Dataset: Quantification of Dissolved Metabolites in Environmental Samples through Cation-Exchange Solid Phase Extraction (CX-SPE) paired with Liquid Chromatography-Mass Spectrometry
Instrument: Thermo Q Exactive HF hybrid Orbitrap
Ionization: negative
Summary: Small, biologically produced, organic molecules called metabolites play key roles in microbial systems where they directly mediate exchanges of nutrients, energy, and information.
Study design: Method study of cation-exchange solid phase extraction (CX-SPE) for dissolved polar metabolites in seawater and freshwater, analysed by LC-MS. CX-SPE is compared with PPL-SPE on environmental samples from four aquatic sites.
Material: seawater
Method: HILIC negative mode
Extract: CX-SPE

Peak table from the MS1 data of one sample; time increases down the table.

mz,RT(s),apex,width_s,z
92.927,684,4.0e4,12,-
257.013,684,3.8e4,18,-
158.016,684,3.7e4,10,-
293.892,684,3.5e4,12,-
313.932,685,1.6e5,12,-
200.002,685,5.0e4,14,-
98.966,685,4.6e4,64,-
126.030,685,4.1e4,13,-
78.966,687,2.6e5,152,-
116.928,687,1.6e5,73,-
94.963,687,6.0e4,33,-
179.057,687,5.9e4,10,-
311.902,687,4.5e4,35,-
122.071,687,3.5e4,15,-
175.954,687,3.5e4,17,-
194.940,687,2.3e5,96,-
292.892,687,1.9e5,17,-
191.057,687,7.5e4,20,-
61.027,687,7.0e4,26,-
134.972,687,6.3e4,62,-
104.024,687,6.1e4,9,-
98.035,687,5.7e4,16,-
84.027,687,5.4e4,24,-
137.046,687,4.9e4,10,-
118.941,687,3.9e4,33,-
115.050,687,3.8e4,15,-
94.040,687,3.7e4,7,-
132.019,687,3.5e4,11,-
77.968,688,2.9e5,381,-
310.903,688,2.2e5,22,-
234.922,688,1.2e5,60,-
194.906,688,1.0e5,119,-
61.017,688,9.4e4,8,-
287.912,688,4.2e4,73,-
96.984,689,2.8e5,366,-
189.040,689,6.2e4,62,-
370.870,689,3.9e4,8,-
108.995,689,3.9e4,18,-
373.023,691,1.3e5,21,-
174.961,691,9.5e4,77,-
61.005,691,4.6e4,11,-
110.071,694,4.6e4,17,-
230.105,694,4.1e4,11,-
176.082,694,3.7e4,5,-
114.935,695,1.0e5,13,-
104.034,695,9.8e4,15,-
61.998,695,8.8e4,20,-
61.036,695,7.1e4,15,-
104.024,695,4.1e4,6,-
156.943,696,1.6e5,142,-
139.032,697,5.4e4,30,-
227.106,698,5.9e4,27,-
160.949,698,3.5e4,34,-
136.991,700,4.1e4,16,-
117.091,700,3.6e4,53,-
204.089,701,4.1e4,9,-
226.109,701,3.6e4,6,-
381.204,702,4.5e4,16,-
63.991,702,3.5e4,12,-
196.054,707,4.4e4,41,-
61.008,708,4.0e4,7,-
154.061,708,3.9e4,40,-
235.122,708,3.7e4,17,-
61.017,709,8.2e4,15,-
94.962,709,5.7e4,33,-
173.035,710,4.2e4,49,-
92.032,710,3.8e4,16,-
88.039,710,3.6e4,62,-
198.078,711,1.3e5,6,-
230.105,711,4.7e4,17,-
93.017,711,4.6e4,18,-
142.040,711,4.5e4,16,-
199.073,711,4.2e4,19,-
78.958,711,4.1e4,21,-
82.960,711,3.8e4,37,-
362.879,712,3.6e4,30,-
95.060,712,3.5e4,34,-
141.000,713,1.4e5,97,-
161.045,715,1.7e5,36,-
341.109,715,1.0e5,54,-
98.035,715,4.6e4,19,-
159.067,716,2.6e5,15,-
122.035,716,2.3e5,20,-
124.051,716,2.0e5,21,-
147.067,716,1.9e5,12,-
187.062,716,1.5e5,13,-
108.019,716,1.5e5,4,-
146.072,716,1.4e5,14,-
93.008,716,1.4e5,7,-
65.997,716,1.3e5,20,-
133.040,716,9.2e4,14,-
134.071,716,9.0e4,17,-
89.013,716,8.7e4,13,-
228.089,716,8.5e4,4,-
210.079,716,8.3e4,17,-
203.093,716,6.9e4,7,-
123.019,716,6.7e4,5,-
267.073,716,6.0e4,16,-
196.063,716,5.9e4,15,-
193.073,716,5.6e4,9,-
69.008,716,5.5e4,21,-
188.057,716,5.4e4,26,-
120.019,716,5.2e4,31,-
174.078,716,4.8e4,23,-
211.074,716,4.8e4,15,-
151.062,716,4.7e4,39,-
146.054,716,4.7e4,17,-
94.004,716,4.6e4,16,-
188.094,716,4.6e4,13,-
121.059,716,4.1e4,7,-
205.073,716,3.9e4,20,-
158.035,716,3.6e4,18,-
234.933,717,9.6e4,92,-
146.045,717,9.1e4,18,-
227.108,717,5.6e4,5,-
560.876,717,4.0e4,12,-
122.024,717,3.7e4,16,-
195.030,717,3.6e4,10,-
255.100,718,3.6e4,16,-
74.961,719,5.1e4,26,-
110.984,719,3.8e4,25,-
137.940,719,1.8e5,49,-
90.970,719,9.8e4,58,-
61.027,719,7.8e4,34,-
139.032,719,4.3e4,20,-
199.007,719,3.7e4,47,-
136.936,720,6.7e4,41,-
201.078,721,9.7e4,15,-
204.089,721,5.8e4,14,-
158.072,721,4.5e4,24,-
200.057,721,4.3e4,17,-
109.941,721,3.9e4,34,-
203.056,721,3.5e4,17,-
90.009,722,1.5e5,8,-
144.056,722,1.1e5,20,-
212.019,722,7.8e4,47,-
135.055,722,7.7e4,20,-
183.067,722,6.8e4,8,-
95.984,722,5.0e4,10,-
440.861,722,3.5e4,12,-
115.075,723,1.3e5,37,-
94.997,723,4.6e4,10,-
117.045,723,3.5e4,13,-
216.922,724,6.9e4,32,-
92.927,725,4.5e4,64,-
61.017,726,1.0e5,10,-
94.962,726,6.0e4,21,-
129.018,726,3.9e4,23,-
322.887,727,1.0e5,64,-
114.935,728,1.0e5,10,-
94.997,728,5.8e4,84,-
157.086,728,3.9e4,68,-
175.954,728,3.5e4,17,-
123.901,729,2.0e5,467,-
381.204,729,4.0e4,86,-
286.891,729,3.7e4,46,-
406.869,731,4.6e4,74,-
329.125,732,4.5e4,65,-
140.985,732,4.3e4,44,-
173.035,732,4.2e4,94,-
132.029,733,1.3e5,12,-
300.905,733,7.8e4,53,-
212.132,733,6.9e4,22,-
74.961,733,4.7e4,75,-
199.018,734,1.0e5,10,-
212.016,734,5.6e4,13,-
124.051,735,1.6e5,20,-
121.040,735,1.2e5,9,-
125.899,735,8.1e4,90,-
61.036,735,6.1e4,39,-
184.020,735,5.3e4,16,-
95.984,735,5.3e4,8,-
215.010,735,4.2e4,49,-
61.998,736,7.5e4,44,-
176.082,736,4.3e4,9,-
141.000,737,1.4e5,56,-
560.876,737,3.6e4,17,-
199.062,737,3.5e4,17,-
146.054,737,3.5e4,8,-
78.958,738,4.8e4,42,-
227.104,739,7.1e4,35,-
428.851,739,5.6e4,15,-
160.949,739,4.6e4,17,-
139.006,740,1.7e5,48,-
193.073,740,3.8e4,21,-
214.080,741,2.4e5,43,-
159.029,742,7.4e4,17,-
181.014,742,6.2e4,19,-
94.997,742,3.9e4,7,-
139.937,743,4.0e4,80,-
113.023,743,3.6e4,33,-
61.002,744,1.9e5,5,-
114.004,744,1.4e5,18,-
212.019,744,7.0e4,9,-
94.963,744,5.1e4,10,-
162.030,745,4.3e4,64,-
237.089,745,3.5e4,22,-
107.037,746,4.1e4,12,-
142.040,746,4.1e4,21,-
122.035,747,1.7e5,11,-
256.915,747,5.3e4,74,-
258.922,748,4.3e4,27,-
200.057,748,4.1e4,21,-
156.052,749,3.7e4,11,-
61.027,752,6.8e4,34,-
212.130,753,6.8e4,25,-
157.011,753,5.9e4,46,-
158.016,753,3.5e4,11,-
227.106,754,6.9e4,28,-
115.014,756,3.8e4,14,-
174.078,756,3.8e4,50,-
122.035,757,1.7e5,5,-
227.002,757,5.0e4,16,-
122.071,757,4.3e4,53,-
114.935,758,1.1e5,70,-
351.143,758,4.2e4,13,-
416.145,760,2.9e5,10,-
397.114,760,1.1e5,10,-
481.096,760,9.6e4,14,-
61.003,760,9.1e4,9,-
399.155,760,7.0e4,11,-
374.128,760,6.0e4,9,-
120.994,760,4.9e4,14,-
415.142,760,4.8e4,7,-
587.061,760,4.2e4,10,-
164.035,760,3.7e4,57,-
137.940,762,2.3e5,153,-
391.124,762,1.3e5,12,-
177.040,762,1.1e5,26,-
242.997,762,8.6e4,16,-
388.123,762,6.8e4,8,-
158.046,762,5.8e4,56,-
503.078,762,5.4e4,13,-
92.032,762,4.6e4,20,-
193.073,762,4.2e4,19,-
178.062,762,3.5e4,68,-
61.002,763,1.8e5,5,-
212.017,763,7.8e4,27,-
129.018,763,7.0e4,22,-
107.024,764,1.7e5,53,-
196.062,764,4.9e4,18,-
237.089,764,4.8e4,13,-
158.072,764,4.3e4,45,-
115.029,764,3.5e4,32,-
102.027,767,1.1e5,11,-
115.050,767,3.8e4,43,-
200.057,767,3.5e4,12,-
229.084,767,3.5e4,11,-
122.035,768,2.2e5,21,-
66.009,768,1.9e5,8,-
69.008,768,5.9e4,26,-
104.024,768,5.4e4,22,-
160.062,768,5.0e4,15,-
205.073,768,4.0e4,26,-
120.037,769,1.3e5,11,-
143.026,769,5.3e4,10,-
61.002,770,2.2e5,7,-
192.998,770,1.0e5,10,-
170.009,770,8.0e4,10,-
94.004,771,4.4e4,11,-
226.994,771,4.0e4,14,-
338.955,771,3.8e4,9,-
126.030,771,3.7e4,19,-
139.006,772,1.4e5,50,-
175.024,772,9.7e4,37,-
232.991,772,5.4e4,10,-
227.107,772,5.3e4,7,-
298.963,772,4.1e4,12,-
91.021,774,1.0e5,156,-
160.949,774,4.0e4,96,-
406.869,774,3.9e4,13,-
151.051,775,3.8e4,49,-
166.014,776,6.6e4,12,-
122.024,778,5.4e4,37,-
417.976,778,4.4e4,94,-
92.927,779,4.6e4,30,-
336.328,779,4.4e4,47,-
61.998,780,6.4e4,8,-
182.931,780,3.8e4,68,-
145.013,781,7.0e4,16,-
187.097,781,4.5e4,78,-
182.009,782,6.4e4,35,-
104.024,782,4.2e4,24,-
61.001,784,2.1e5,8,-
121.040,785,1.0e5,18,-
178.934,785,4.7e4,99,-
193.073,785,3.6e4,23,-
142.040,787,4.7e4,16,-
169.052,787,4.1e4,17,-
137.046,787,3.7e4,22,-
151.062,787,3.7e4,24,-
377.983,788,7.6e4,40,-
320.896,788,3.9e4,32,-
350.870,789,7.3e4,73,-
84.027,790,5.0e4,71,-
243.100,790,3.7e4,44,-
200.057,790,3.7e4,41,-
118.951,793,5.6e4,38,-
176.082,793,4.1e4,33,-
155.035,793,3.7e4,13,-
234.922,793,3.6e4,26,-
154.061,793,3.6e4,39,-
334.897,794,2.2e5,102,-
61.001,795,2.1e5,7,-
212.019,795,6.7e4,26,-
61.027,795,6.5e4,15,-
181.014,795,6.2e4,16,-
180.926,795,5.4e4,96,-
191.019,795,4.6e4,26,-
506.832,795,4.5e4,48,-
121.029,796,2.3e5,14,-
416.842,796,6.5e4,27,-
212.130,796,6.0e4,11,-
227.109,796,4.5e4,10,-
61.998,797,5.9e4,14,-
227.105,798,6.6e4,70,-
170.028,798,3.6e4,52,-
84.990,799,3.9e4,132,-
116.928,801,3.0e5,8,-
122.035,801,2.2e5,40,-
440.861,801,7.9e4,91,-
428.851,801,4.6e4,14,-
138.940,801,4.1e4,45,-
163.024,802,1.2e5,38,-
166.022,804,7.8e4,26,-
61.036,805,5.7e4,7,-
61.027,806,4.6e4,13,-
310.878,807,8.7e4,97,-
116.959,808,7.0e4,181,-
121.029,810,2.5e5,24,-
80.916,810,8.5e4,170,-
125.899,810,7.7e4,35,-
235.122,810,4.6e4,132,-
110.071,810,4.3e4,40,-
400.869,811,1.6e5,96,-
268.925,811,1.0e5,99,-
245.013,811,3.8e4,9,-
78.918,812,7.7e4,126,-
93.017,812,3.5e4,33,-
61.001,813,1.9e5,4,-
115.003,813,1.8e5,33,-
215.010,813,4.2e4,105,-
61.017,814,7.5e4,18,-
228.981,814,5.0e4,14,-
191.019,814,3.6e4,27,-
114.935,815,9.0e4,6,-
94.004,815,6.5e4,15,-
109.941,815,5.4e4,62,-
227.108,815,3.8e4,10,-
135.067,815,3.6e4,7,-
155.988,816,4.8e4,13,-
204.913,817,1.0e5,125,-
144.975,818,1.9e5,200,-
139.006,818,1.3e5,13,-
238.998,819,5.1e4,12,-
122.024,819,3.9e4,18,-
61.027,820,6.1e4,16,-
212.016,821,6.9e4,15,-
124.051,822,1.6e5,22,-
107.986,822,6.5e4,13,-
164.082,822,6.1e4,12,-
188.057,822,4.8e4,17,-
237.089,822,4.1e4,22,-
222.915,822,3.9e4,89,-
79.029,822,3.7e4,9,-
243.100,822,3.5e4,13,-
154.061,822,3.5e4,36,-
198.078,823,1.1e5,33,-
152.986,823,1.0e5,17,-
135.030,823,4.3e4,20,-
370.863,823,4.0e4,15,-
216.921,824,3.6e4,18,-
164.035,825,3.5e4,58,-
381.204,826,5.4e4,18,-
169.051,826,3.9e4,24,-
74.961,826,3.7e4,48,-
212.019,827,7.3e4,27,-
239.106,827,4.1e4,74,-
199.073,827,4.1e4,22,-
244.906,828,1.1e5,93,-
215.002,829,1.1e5,11,-
61.026,829,6.4e4,16,-
170.004,829,5.2e4,9,-
211.074,829,4.0e4,29,-
139.937,830,4.1e4,82,-
96.969,831,1.7e5,95,-
281.052,831,7.2e4,19,-
246.898,831,5.9e4,19,-
182.931,832,3.7e4,33,-
122.035,834,2.3e5,18,-
139.006,834,1.1e5,15,-
78.958,834,6.0e4,60,-
217.072,834,4.2e4,28,-
199.062,834,3.5e4,14,-
226.995,837,8.1e4,16,-
212.133,838,7.1e4,74,-
183.491,838,4.4e4,17,-
222.969,838,4.1e4,12,-
166.957,839,1.8e5,226,-
99.988,839,1.6e5,13,-
